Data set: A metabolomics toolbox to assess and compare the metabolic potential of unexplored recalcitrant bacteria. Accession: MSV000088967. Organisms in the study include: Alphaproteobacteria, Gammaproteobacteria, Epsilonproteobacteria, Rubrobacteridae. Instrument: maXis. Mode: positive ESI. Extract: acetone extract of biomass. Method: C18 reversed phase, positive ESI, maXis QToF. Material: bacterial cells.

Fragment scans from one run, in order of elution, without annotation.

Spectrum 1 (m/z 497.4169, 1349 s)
90.9766,29|158.9639,29|226.9513,80|497.4167,100

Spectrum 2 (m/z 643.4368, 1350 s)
90.9766,5|129.9872,4|226.9514,5|233.0761,4|265.9617,10|304.9737,6|611.9125,5|641.4209,11|641.9257,10|643.4373,100

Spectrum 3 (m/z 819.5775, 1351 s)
226.9509,2|819.5770,100

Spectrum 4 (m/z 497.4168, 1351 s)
90.9764,11|158.9637,12|226.9511,35|497.4169,100

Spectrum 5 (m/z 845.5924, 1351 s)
90.9771,3|226.9504,3|233.0755,2|265.9619,4|643.4281,4|845.5923,100

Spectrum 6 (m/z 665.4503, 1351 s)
90.9765,5|226.9511,8|632.4164,5|633.4205,7|633.9258,5|663.4354,14|663.9359,13|665.4496,100

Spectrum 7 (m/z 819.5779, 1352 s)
90.9770,1|226.9522,1|265.9619,1|507.2748,1|819.5773,100

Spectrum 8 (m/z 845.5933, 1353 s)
90.9764,2|129.9875,2|226.9505,4|233.0753,3|265.9617,2|362.9261,2|643.4285,4|644.4343,2|845.5923,100

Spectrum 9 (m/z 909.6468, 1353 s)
90.9763,12|158.9635,5|226.9507,14|362.9257,6|430.9120,9|845.5929,4|907.6393,6|909.6454,100

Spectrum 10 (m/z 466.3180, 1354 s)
90.9762,3|129.9881,4|226.9502,5|265.9624,7|466.3171,100

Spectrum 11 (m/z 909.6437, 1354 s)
90.9764,11|129.9873,3|158.9635,5|226.9507,10|362.9262,5|430.9141,6|907.6414,3|909.6464,100

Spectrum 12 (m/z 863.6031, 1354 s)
226.9513,7|861.5638,4|863.6050,100

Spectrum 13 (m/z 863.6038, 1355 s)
226.9510,4|861.5633,3|863.6030,100

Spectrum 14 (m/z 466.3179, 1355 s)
90.9760,3|265.9622,6|466.3171,100

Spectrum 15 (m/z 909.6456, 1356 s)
90.9765,15|158.9638,3|226.9508,11|265.9604,4|362.9253,6|430.9129,7|907.6400,3|909.6454,100

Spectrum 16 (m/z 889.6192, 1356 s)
129.9880,4|158.9634,5|226.9505,9|265.9612,7|889.6187,100

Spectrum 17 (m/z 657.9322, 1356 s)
226.9503,7|571.3608,5|655.4370,35|655.9393,39|657.9318,100

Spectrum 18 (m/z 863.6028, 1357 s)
90.9763,1|226.9510,2|551.3022,1|863.6039,100

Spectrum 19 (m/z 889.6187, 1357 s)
90.9764,3|129.9875,3|226.9510,4|265.9607,3|889.6183,100

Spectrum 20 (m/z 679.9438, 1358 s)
226.9518,4|611.4127,4|677.4481,17|677.9512,18|679.9448,100

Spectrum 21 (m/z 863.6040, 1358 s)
226.9509,2|551.2989,1|863.6028,100

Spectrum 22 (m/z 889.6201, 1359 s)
90.9763,2|226.9510,5|265.9616,3|551.3035,2|889.6202,100

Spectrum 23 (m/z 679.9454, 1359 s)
226.9526,5|593.3734,7|677.4485,25|677.9529,26|679.9444,100

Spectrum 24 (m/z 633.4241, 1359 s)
90.9763,42|158.9626,8|226.9508,85|227.9539,3|294.9376,9|362.9249,21|430.9114,7|633.4227,100

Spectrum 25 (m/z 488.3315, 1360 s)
487.3599,19|488.3311,100

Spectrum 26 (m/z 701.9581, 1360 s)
90.9765,27|158.9634,5|226.9512,39|294.9385,8|362.9259,19|430.9138,10|615.3881,4|699.4605,16|699.9633,18|701.9587,100

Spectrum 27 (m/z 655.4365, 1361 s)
654.4297,9|654.9322,8|655.4369,100

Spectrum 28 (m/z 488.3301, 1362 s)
487.3610,13|488.3307,100

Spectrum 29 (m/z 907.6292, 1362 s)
226.9515,3|362.9249,3|430.9124,2|907.6289,100

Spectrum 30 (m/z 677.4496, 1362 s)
642.4268,3|643.4354,5|643.9360,3|677.4499,100
